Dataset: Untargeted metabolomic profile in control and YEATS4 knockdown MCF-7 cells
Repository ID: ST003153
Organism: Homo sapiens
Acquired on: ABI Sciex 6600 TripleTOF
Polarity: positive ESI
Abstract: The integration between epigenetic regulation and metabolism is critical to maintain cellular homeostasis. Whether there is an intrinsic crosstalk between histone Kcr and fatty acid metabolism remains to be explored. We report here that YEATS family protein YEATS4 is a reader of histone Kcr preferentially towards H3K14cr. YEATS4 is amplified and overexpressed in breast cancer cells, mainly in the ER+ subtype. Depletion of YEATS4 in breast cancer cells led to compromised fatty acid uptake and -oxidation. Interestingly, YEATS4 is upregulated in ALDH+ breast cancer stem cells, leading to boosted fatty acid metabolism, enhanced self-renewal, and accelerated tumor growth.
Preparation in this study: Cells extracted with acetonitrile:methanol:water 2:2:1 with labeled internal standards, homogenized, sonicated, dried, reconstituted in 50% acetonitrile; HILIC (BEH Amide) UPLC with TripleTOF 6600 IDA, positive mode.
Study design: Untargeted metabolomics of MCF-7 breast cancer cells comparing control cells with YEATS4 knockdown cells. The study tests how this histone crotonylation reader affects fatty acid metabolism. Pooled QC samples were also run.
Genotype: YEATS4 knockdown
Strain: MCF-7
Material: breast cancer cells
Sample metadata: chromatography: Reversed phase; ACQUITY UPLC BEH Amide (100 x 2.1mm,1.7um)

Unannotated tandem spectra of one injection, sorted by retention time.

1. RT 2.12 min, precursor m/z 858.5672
{[49.039, 1372];[71.039, 1372];[111.118, 1372];[184.079, 5489];[204.939, 1372];[241.909, 1372];[262.054, 2744];[265.123, 1372];[435.299, 1372];[457.384, 1372];[503.132, 1372];[506.346, 1372];[559.727, 1372];[608.726, 1372];[639.351, 1372];[668.612, 1372];[674.526, 1372];[679.258, 1372];[703.557, 1372];[717.542, 1372];[739.470, 1372];[748.020, 1372];[760.622, 1372];[765.518, 2744];[796.481, 1372];[814.561, 2744];[824.591, 10000];[840.613, 2744]}

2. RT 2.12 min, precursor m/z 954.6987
{[43.982, 1833];[114.127, 1833];[262.029, 1833];[355.677, 1833];[425.738, 1833];[430.326, 1833];[456.684, 1833];[477.050, 1833];[482.399, 1833];[493.213, 1833];[497.317, 1833];[517.689, 1833];[536.789, 1833];[588.178, 1833];[597.423, 1833];[597.657, 1833];[599.823, 1833];[676.941, 1833];[692.478, 1833];[695.136, 1833];[698.582, 1833];[710.489, 5503];[732.565, 1833];[742.572, 1833];[750.521, 1833];[808.724, 3667];[823.591, 3667];[858.621, 10000]}

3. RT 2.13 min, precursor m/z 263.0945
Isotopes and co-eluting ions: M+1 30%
{[58.995, 1144];[86.009, 6226];[86.994, 572];[100.031, 572];[117.062, 572];[118.073, 1144];[130.072, 2289];[131.064, 572];[131.841, 572];[132.017, 9521];[143.079, 572];[144.085, 1144];[145.058, 572];[152.808, 572];[156.082, 572];[158.094, 1716];[159.101, 1144];[173.036, 1144];[174.047, 10000];[176.057, 1716];[179.787, 490];[182.076, 490];[185.058, 490];[190.068, 1144];[192.042, 572];[200.074, 572];[211.042, 572];[234.842, 572]}

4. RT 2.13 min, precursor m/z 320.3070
{[58.068, 2133];[60.048, 533];[86.009, 1066];[90.044, 533];[91.057, 10000];[119.927, 533];[130.067, 533];[132.086, 1066];[143.077, 533];[144.085, 533];[157.050, 533];[158.082, 533];[173.071, 533];[174.045, 533];[212.238, 457];[218.103, 457];[220.935, 457];[223.894, 457];[224.178, 457];[225.126, 457];[225.869, 457];[226.882, 457];[228.047, 457];[228.238, 5903];[246.172, 533];[272.306, 533];[284.283, 533];[299.203, 533]}

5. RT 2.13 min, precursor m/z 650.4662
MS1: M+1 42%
{[69.072, 184];[86.101, 184];[89.064, 184];[91.059, 184];[125.014, 184];[184.081, 10000];[185.083, 184];[186.082, 184];[191.100, 184];[228.234, 368];[267.970, 184];[320.316, 368];[357.240, 184];[389.244, 184];[396.232, 184];[404.866, 184];[440.280, 184];[467.378, 184];[478.340, 184];[492.384, 158];[494.794, 158];[525.218, 184];[541.138, 184];[607.208, 184];[616.473, 184];[632.402, 184];[641.962, 184];[650.465, 5996]}

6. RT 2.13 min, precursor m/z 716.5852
{[86.102, 112];[98.988, 112];[162.962, 112];[184.081, 10000];[185.079, 223];[186.084, 112];[221.116, 112];[237.245, 112];[280.276, 112];[308.287, 112];[311.275, 112];[362.251, 112];[391.882, 112];[443.758, 112];[462.315, 112];[463.186, 112];[480.346, 112];[504.286, 112];[530.322, 112];[536.880, 112];[548.900, 112];[558.607, 112];[573.701, 112];[575.534, 4133];[650.469, 723];[657.455, 112];[701.084, 112];[716.574, 3328]}

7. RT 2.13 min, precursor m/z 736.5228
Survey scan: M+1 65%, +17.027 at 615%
{[44.050, 357];[97.945, 179];[129.053, 179];[131.092, 357];[135.129, 179];[181.784, 179];[184.077, 5425];[185.089, 536];[186.078, 1160];[187.084, 357];[188.081, 179];[198.178, 179];[201.167, 179];[206.070, 179];[216.258, 179];[249.731, 357];[254.100, 179];[267.230, 179];[273.327, 179];[277.170, 179];[280.262, 179];[311.270, 892];[434.273, 357];[575.540, 1632];[593.658, 357];[595.495, 10000];[716.548, 1530];[719.436, 357]}

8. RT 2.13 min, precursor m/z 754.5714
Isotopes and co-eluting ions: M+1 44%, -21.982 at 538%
{[86.099, 80];[125.003, 73];[146.987, 65];[184.081, 5864];[571.495, 114];[595.498, 106];[613.545, 119];[695.495, 343];[754.569, 10000]}

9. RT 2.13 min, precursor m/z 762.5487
{[86.097, 151];[184.079, 10000];[185.083, 2196];[186.080, 1052];[187.088, 151];[311.265, 151];[354.293, 113];[571.491, 113];[613.538, 113];[621.511, 5457];[695.517, 463];[754.573, 7065];[760.274, 113]}

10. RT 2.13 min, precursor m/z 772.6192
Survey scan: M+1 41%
{[86.096, 122];[184.079, 7090];[339.300, 93];[625.547, 1705];[766.568, 200];[772.619, 10000]}

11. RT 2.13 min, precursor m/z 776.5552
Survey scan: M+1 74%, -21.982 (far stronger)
{[86.100, 231];[125.004, 154];[184.081, 4685];[185.083, 231];[504.378, 154];[593.487, 231];[635.523, 891];[635.920, 154];[713.500, 154];[717.481, 500];[758.601, 154];[770.238, 154];[772.627, 10000];[776.562, 2583]}

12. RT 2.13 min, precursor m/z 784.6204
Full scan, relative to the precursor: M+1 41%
{[86.100, 51];[184.079, 4902];[784.619, 10000]}

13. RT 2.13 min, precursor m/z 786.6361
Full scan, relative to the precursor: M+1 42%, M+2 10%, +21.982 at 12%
{[184.081, 5317];[784.615, 1257];[786.635, 10000]}

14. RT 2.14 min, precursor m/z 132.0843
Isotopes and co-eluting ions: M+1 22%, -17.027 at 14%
{[40.908, 2856];[41.043, 3333];[42.036, 6665];[43.056, 3333];[44.050, 10000];[45.967, 2856];[48.025, 2856];[52.961, 2856];[55.892, 2856];[57.040, 3333];[57.901, 2856];[58.068, 3333];[58.996, 3333];[62.930, 10000];[64.988, 2856];[68.003, 2856];[68.880, 2856];[69.072, 6665];[72.895, 2856];[74.904, 2856];[77.043, 10000];[78.037, 2856];[79.049, 6665];[81.991, 2856];[86.101, 10000];[110.124, 3333];[117.066, 3333];[123.865, 3333]}

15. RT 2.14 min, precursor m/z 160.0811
{[40.974, 2142];[42.016, 2142];[43.018, 2500];[43.946, 2500];[46.998, 2142];[48.977, 2142];[53.063, 2142];[76.055, 5000];[76.914, 2500];[79.056, 5000];[86.014, 2500];[87.948, 2500];[101.038, 2500];[103.053, 2500];[105.069, 2500];[106.067, 5000];[109.033, 2500];[114.043, 2500];[115.057, 7500];[116.053, 10000];[117.065, 2500];[118.075, 5000];[130.075, 5000];[131.071, 7500];[132.048, 7500];[133.088, 2500];[142.072, 5000];[160.083, 2500]}

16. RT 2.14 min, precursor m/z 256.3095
{[45.034, 822];[57.071, 4109];[60.084, 3289];[62.060, 2466];[69.071, 822];[71.086, 3289];[83.088, 822];[89.059, 822];[97.088, 822];[102.039, 822];[123.060, 822];[138.990, 822];[164.929, 704];[167.094, 704];[167.933, 704];[168.037, 704];[168.201, 704];[170.957, 704];[172.833, 704];[173.076, 704];[176.059, 704];[177.936, 704];[187.906, 822];[210.226, 822];[211.083, 822];[212.246, 3289];[230.260, 9629];[256.307, 10000]}

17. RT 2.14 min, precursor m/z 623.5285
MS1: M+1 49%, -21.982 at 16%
{[67.054, 772];[69.074, 772];[91.061, 772];[109.110, 1544];[111.115, 772];[133.103, 772];[151.055, 772];[175.012, 772];[184.082, 3088];[197.141, 772];[237.239, 772];[238.120, 772];[239.230, 772];[244.020, 772];[247.232, 772];[256.321, 1544];[265.265, 772];[273.097, 772];[283.251, 772];[337.289, 1544];[339.300, 4062];[367.424, 772];[403.146, 772];[404.222, 772];[436.699, 772];[445.966, 772];[502.659, 772];[623.524, 10000]}

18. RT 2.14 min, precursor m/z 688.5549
{[58.907, 497];[86.079, 497];[164.833, 497];[184.081, 7588];[263.795, 497];[311.270, 993];[312.690, 497];[313.227, 497];[334.756, 497];[339.305, 993];[366.111, 497];[370.826, 497];[381.299, 497];[434.446, 497];[479.825, 497];[486.982, 497];[493.057, 497];[545.783, 497];[546.466, 497];[547.485, 10000];[577.987, 497];[583.511, 497];[623.506, 993];[636.224, 497];[639.383, 497];[644.807, 497];[647.740, 497];[683.917, 497]}

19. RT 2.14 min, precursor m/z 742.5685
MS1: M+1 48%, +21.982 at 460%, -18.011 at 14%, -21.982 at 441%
{[86.101, 462];[121.099, 231];[133.091, 462];[162.960, 231];[165.158, 231];[172.035, 231];[184.079, 10000];[271.810, 231];[283.778, 231];[314.298, 231];[339.857, 231];[342.718, 231];[417.266, 231];[431.102, 231];[435.707, 231];[438.310, 231];[454.294, 231];[476.344, 693];[477.335, 231];[547.499, 925];[599.552, 462];[600.546, 462];[601.549, 6509];[683.439, 1151];[688.567, 462];[730.561, 462];[732.576, 462];[742.576, 8936]}

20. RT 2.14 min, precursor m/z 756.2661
{[184.081, 10000]}

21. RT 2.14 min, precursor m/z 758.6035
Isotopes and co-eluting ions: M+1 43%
{[184.081, 10000];[756.589, 177];[758.604, 9731]}

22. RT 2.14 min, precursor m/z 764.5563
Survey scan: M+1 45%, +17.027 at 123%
{[184.079, 3147];[623.531, 1421];[758.601, 10000];[764.558, 228]}

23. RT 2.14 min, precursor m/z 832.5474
{[184.082, 1536];[184.999, 136];[198.992, 136];[211.248, 136];[259.777, 136];[262.054, 136];[281.032, 136];[299.057, 136];[300.191, 136];[339.310, 273];[349.397, 136];[355.068, 273];[355.879, 136];[359.270, 273];[433.138, 136];[476.335, 136];[477.538, 136];[483.335, 136];[484.516, 136];[504.374, 273];[530.021, 136];[549.510, 136];[622.513, 273];[623.531, 10000];[764.060, 273];[764.573, 1379];[765.059, 545];[788.548, 273]}

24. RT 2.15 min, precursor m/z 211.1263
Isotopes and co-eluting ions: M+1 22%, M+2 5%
{[40.960, 235];[45.030, 235];[54.039, 469];[70.068, 235];[81.047, 10000];[82.032, 469];[90.059, 469];[93.048, 235];[95.089, 235];[96.057, 235];[99.036, 235];[100.958, 235];[107.064, 939];[110.073, 235];[122.074, 7568];[123.087, 704];[124.092, 704];[127.062, 235];[139.105, 3369];[141.077, 469];[148.097, 469];[149.085, 704];[153.074, 704];[165.116, 2988];[167.094, 469];[168.060, 469];[169.084, 469];[211.128, 2649]}

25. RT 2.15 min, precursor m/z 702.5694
{[60.078, 160];[81.044, 239];[86.097, 319];[89.063, 160];[107.065, 160];[165.122, 239];[184.081, 10000];[211.126, 239];[561.503, 319]}

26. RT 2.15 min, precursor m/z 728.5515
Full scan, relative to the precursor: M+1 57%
{[86.099, 149];[125.006, 149];[184.079, 10000];[494.338, 111];[545.462, 111];[587.503, 111];[669.480, 149];[702.521, 361];[728.546, 6841]}

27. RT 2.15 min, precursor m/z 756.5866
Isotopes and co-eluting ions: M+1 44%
{[86.099, 143];[184.081, 8862];[746.595, 1185];[756.581, 10000]}

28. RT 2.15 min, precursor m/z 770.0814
{[184.079, 3113];[711.456, 321];[756.581, 10000]}

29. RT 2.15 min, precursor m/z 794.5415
{[46.906, 679];[58.051, 679];[72.085, 679];[86.106, 679];[146.985, 679];[149.078, 679];[162.964, 1357];[184.081, 2715];[201.161, 679];[222.861, 679];[227.070, 679];[228.171, 679];[244.862, 679];[290.053, 679];[311.268, 679];[359.270, 679];[388.307, 679];[415.927, 679];[418.332, 679];[437.186, 679];[500.286, 679];[518.351, 679];[524.757, 679];[628.580, 1357];[653.562, 10000];[711.463, 2715];[735.477, 3377];[770.554, 9838]}

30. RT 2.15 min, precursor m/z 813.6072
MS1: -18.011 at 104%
{[83.898, 1419];[86.099, 1419];[130.174, 1419];[184.077, 10000];[185.085, 2837];[210.940, 1419];[247.973, 1419];[250.173, 1419];[264.058, 1419];[361.276, 1419];[395.927, 1419];[441.050, 1419];[476.310, 1419];[486.154, 1419];[568.291, 1419];[573.263, 1419];[599.593, 1419];[611.430, 1419];[611.538, 1419];[626.102, 1419];[628.541, 1419];[632.554, 1419];[652.560, 2837];[653.580, 4255];[733.596, 4255];[754.538, 4255];[755.580, 4255];[794.610, 7062]}

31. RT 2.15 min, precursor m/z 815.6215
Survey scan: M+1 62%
{[67.978, 734];[125.954, 734];[144.887, 734];[167.889, 734];[170.821, 734];[184.081, 2937];[185.098, 734];[195.825, 734];[206.243, 734];[213.011, 734];[213.752, 734];[340.320, 734];[341.164, 734];[447.487, 734];[482.310, 734];[482.582, 734];[486.926, 734];[512.258, 734];[526.043, 734];[527.304, 734];[551.343, 734];[560.309, 734];[565.951, 734];[712.483, 1469];[733.569, 1469];[756.593, 1469];[813.611, 3672];[815.624, 10000]}

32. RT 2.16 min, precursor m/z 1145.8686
{[162.994, 2500];[184.081, 2500];[200.786, 2500];[201.967, 5000];[221.746, 2500];[334.278, 2500];[341.226, 2500];[342.177, 2500];[348.736, 2500];[458.816, 2500];[521.039, 2500];[552.892, 2500];[558.497, 2500];[679.792, 2500];[682.147, 2500];[683.675, 2500];[684.009, 2500];[730.588, 5000];[752.536, 5000];[753.546, 7500];[754.569, 7500];[756.581, 5000];[780.573, 10000];[781.575, 5000];[787.787, 5000];[815.616, 7500];[1118.811, 5000];[1145.852, 10000]}

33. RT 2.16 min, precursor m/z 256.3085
{[45.033, 944];[60.084, 3774];[85.101, 944];[89.920, 944];[117.051, 944];[123.043, 944];[145.121, 944];[157.036, 809];[157.917, 809];[159.949, 809];[160.143, 809];[160.980, 809];[163.853, 809];[164.150, 809];[166.875, 809];[167.044, 809];[167.960, 809];[173.145, 809];[174.193, 809];[174.795, 809];[176.813, 809];[178.061, 809];[193.977, 944];[199.774, 944];[209.227, 944];[233.743, 944];[249.167, 944];[256.310, 10000]}

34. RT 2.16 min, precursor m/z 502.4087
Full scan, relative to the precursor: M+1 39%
{[60.085, 3999];[67.061, 2000];[70.956, 2000];[79.056, 2000];[81.074, 3999];[85.027, 10000];[95.089, 2000];[105.071, 3999];[107.087, 2000];[111.058, 2000];[119.085, 2000];[123.115, 2000];[131.087, 3999];[133.106, 3999];[133.944, 2000];[144.113, 2000];[156.918, 2000];[157.055, 2000];[161.150, 2000];[201.021, 2000];[207.051, 2000];[219.769, 2000];[256.316, 6001];[274.742, 2000];[286.698, 2000];[307.851, 2000];[359.222, 3999];[361.281, 3999]}

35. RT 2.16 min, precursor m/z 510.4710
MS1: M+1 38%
{[50.059, 705];[60.081, 1410];[69.067, 705];[85.034, 2114];[102.012, 705];[108.119, 705];[135.126, 705];[161.800, 705];[220.254, 705];[229.057, 705];[270.031, 705];[279.068, 705];[283.204, 705];[284.352, 705];[286.218, 705];[291.244, 705];[329.118, 705];[332.856, 705];[339.259, 705];[341.208, 705];[381.324, 705];[415.443, 705];[416.443, 705];[424.668, 705];[451.396, 705];[453.959, 705];[502.398, 6006];[510.475, 10000]}

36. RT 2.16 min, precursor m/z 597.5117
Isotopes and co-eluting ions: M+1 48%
{[67.094, 3332];[69.072, 6664];[90.866, 3332];[93.070, 6664];[95.087, 3332];[99.018, 3332];[107.087, 6664];[121.084, 3332];[133.103, 6664];[135.119, 3332];[145.083, 3332];[147.088, 3332];[184.063, 3332];[203.181, 6664];[283.182, 3332];[285.144, 3332];[311.265, 6664];[313.289, 6664];[365.839, 3332];[367.298, 3332];[390.129, 3332];[392.876, 3332];[402.867, 6664];[406.185, 3332];[447.425, 6664];[448.716, 3332];[449.219, 3332];[510.472, 10000]}

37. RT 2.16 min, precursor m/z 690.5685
{[67.996, 213];[86.097, 213];[124.997, 213];[131.071, 213];[133.085, 213];[174.186, 213];[184.081, 10000];[185.077, 213];[265.084, 213];[279.787, 213];[282.239, 213];[285.847, 213];[307.161, 213];[364.357, 213];[375.256, 213];[417.867, 213];[418.151, 213];[454.126, 213];[471.901, 213];[474.824, 213];[485.569, 213];[491.377, 213];[501.466, 213];[528.789, 213];[547.476, 213];[548.492, 425];[549.507, 1893];[597.513, 213]}

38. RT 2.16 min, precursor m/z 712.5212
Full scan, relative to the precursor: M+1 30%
{[41.031, 315];[44.051, 315];[69.071, 315];[93.070, 315];[108.107, 315];[133.088, 315];[157.106, 315];[163.984, 315];[184.083, 1261];[185.981, 315];[203.185, 315];[243.205, 315];[276.791, 315];[285.263, 1261];[330.287, 630];[368.031, 315];[412.212, 315];[422.485, 315];[426.289, 315];[431.207, 315];[442.202, 315];[473.053, 315];[482.248, 315];[484.297, 315];[549.507, 1261];[571.495, 10000];[690.556, 1261];[712.518, 2035]}

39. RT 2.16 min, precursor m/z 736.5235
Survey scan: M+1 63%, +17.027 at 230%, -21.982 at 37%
{[184.081, 2454];[185.083, 1077];[186.084, 642];[187.090, 190];[188.089, 126];[201.169, 126];[267.228, 126];[311.268, 729];[328.275, 190];[341.307, 126];[359.281, 126];[365.275, 126];[450.307, 126];[476.350, 126];[477.326, 126];[571.495, 344];[595.498, 10000];[712.465, 126];[730.554, 126];[732.611, 126]}

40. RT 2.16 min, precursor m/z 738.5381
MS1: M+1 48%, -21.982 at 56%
{[184.079, 145];[269.235, 145];[311.270, 673];[313.287, 145];[595.498, 856];[597.510, 10000];[736.587, 239];[738.534, 809]}

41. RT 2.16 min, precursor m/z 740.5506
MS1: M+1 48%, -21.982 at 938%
{[86.099, 368];[95.089, 147];[131.085, 147];[146.987, 221];[184.086, 221];[269.242, 147];[311.273, 294];[312.270, 147];[313.277, 611];[330.285, 147];[335.276, 147];[418.304, 147];[436.294, 147];[454.324, 147];[535.497, 221];[557.485, 646];[597.513, 4587];[598.520, 450];[599.528, 10000];[681.483, 1346];[723.491, 221];[726.526, 147];[727.545, 147];[728.539, 221];[738.553, 368];[740.556, 6152]}

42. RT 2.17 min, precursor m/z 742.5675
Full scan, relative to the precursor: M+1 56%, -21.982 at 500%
{[86.099, 482];[146.990, 161];[162.955, 321];[184.081, 7236];[186.092, 161];[203.177, 161];[237.217, 161];[241.208, 161];[306.307, 321];[308.314, 321];[313.284, 321];[476.329, 968];[477.335, 321];[478.346, 321];[549.484, 321];[557.478, 482];[559.481, 482];[599.528, 3828];[600.530, 321];[601.546, 10000];[681.479, 643];[683.436, 1669];[694.477, 321];[695.499, 482];[730.577, 804];[732.599, 321];[740.556, 2898];[742.561, 8892]}

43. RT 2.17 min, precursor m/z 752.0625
{[86.100, 800];[146.984, 1523];[184.081, 2613];[476.338, 1000];[478.361, 600];[547.486, 1090];[549.513, 400];[559.494, 400];[569.474, 4788];[601.539, 3961];[611.545, 800];[623.938, 800];[624.416, 400];[624.942, 400];[683.429, 600];[693.484, 10000];[730.566, 400];[742.561, 2180];[750.209, 400]}

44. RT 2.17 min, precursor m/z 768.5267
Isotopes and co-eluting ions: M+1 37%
{[86.099, 631];[125.892, 210];[146.987, 421];[162.964, 1052];[184.081, 1968];[191.007, 210];[204.186, 210];[230.079, 210];[332.275, 210];[361.289, 210];[383.427, 210];[451.307, 210];[476.329, 421];[477.323, 421];[547.499, 421];[569.484, 631];[585.434, 421];[611.531, 421];[625.554, 631];[626.542, 421];[627.552, 5974];[693.473, 2755];[709.437, 6283];[751.561, 841];[752.062, 2003];[752.551, 10000];[755.585, 421];[766.164, 421]}

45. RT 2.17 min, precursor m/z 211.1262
{[54.037, 396];[59.062, 198];[69.048, 198];[76.930, 198];[80.037, 198];[81.047, 10000];[82.068, 198];[83.064, 396];[86.065, 198];[96.061, 198];[99.061, 198];[107.064, 396];[108.056, 198];[110.057, 198];[122.076, 5078];[123.085, 792];[124.093, 989];[126.119, 198];[134.851, 198];[139.105, 3760];[140.086, 396];[148.093, 594];[149.085, 594];[153.070, 396];[165.118, 2786];[169.082, 594];[193.120, 396];[211.128, 2866]}

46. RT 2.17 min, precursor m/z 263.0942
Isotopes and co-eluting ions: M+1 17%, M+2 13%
{[58.998, 432];[67.039, 216];[70.031, 216];[74.012, 216];[81.047, 648];[85.003, 216];[86.010, 6772];[89.042, 216];[100.024, 1156];[103.043, 216];[105.069, 216];[115.055, 648];[117.066, 432];[118.069, 1635];[122.074, 648];[130.070, 2416];[132.014, 10000];[137.886, 432];[139.106, 432];[143.079, 648];[144.085, 863];[146.033, 863];[158.089, 2795];[159.099, 863];[165.117, 432];[173.034, 648];[174.041, 7329];[176.060, 1470]}

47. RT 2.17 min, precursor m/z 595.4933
{[51.899, 2500];[65.044, 2500];[86.010, 2500];[89.115, 2500];[121.837, 2500];[130.070, 5000];[132.086, 10000];[132.963, 2500];[144.085, 5000];[158.083, 2500];[174.052, 5000];[177.784, 2500];[206.928, 2500];[231.152, 5000];[242.012, 2500];[255.860, 2500];[270.040, 2500];[280.199, 2500];[311.273, 5000];[314.128, 2500];[320.806, 2500];[333.716, 2500];[453.785, 2500];[477.378, 2500];[514.937, 2500];[535.360, 2500];[581.703, 2500];[595.502, 7500]}

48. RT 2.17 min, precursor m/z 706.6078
{[86.099, 136];[184.081, 10000];[185.081, 721];[186.084, 333]}

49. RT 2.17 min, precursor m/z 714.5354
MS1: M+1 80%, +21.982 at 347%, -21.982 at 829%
{[86.097, 122];[184.081, 4470];[185.081, 456];[186.080, 153];[573.506, 1117];[655.464, 122];[706.569, 10000];[714.533, 644]}

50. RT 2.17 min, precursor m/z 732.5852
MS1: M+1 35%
{[184.081, 10000];[730.566, 590];[732.584, 7656]}

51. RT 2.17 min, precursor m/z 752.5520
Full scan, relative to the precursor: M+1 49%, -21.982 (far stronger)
{[86.099, 111];[184.081, 4414];[569.478, 126];[693.481, 374];[732.588, 10000];[752.555, 2389]}
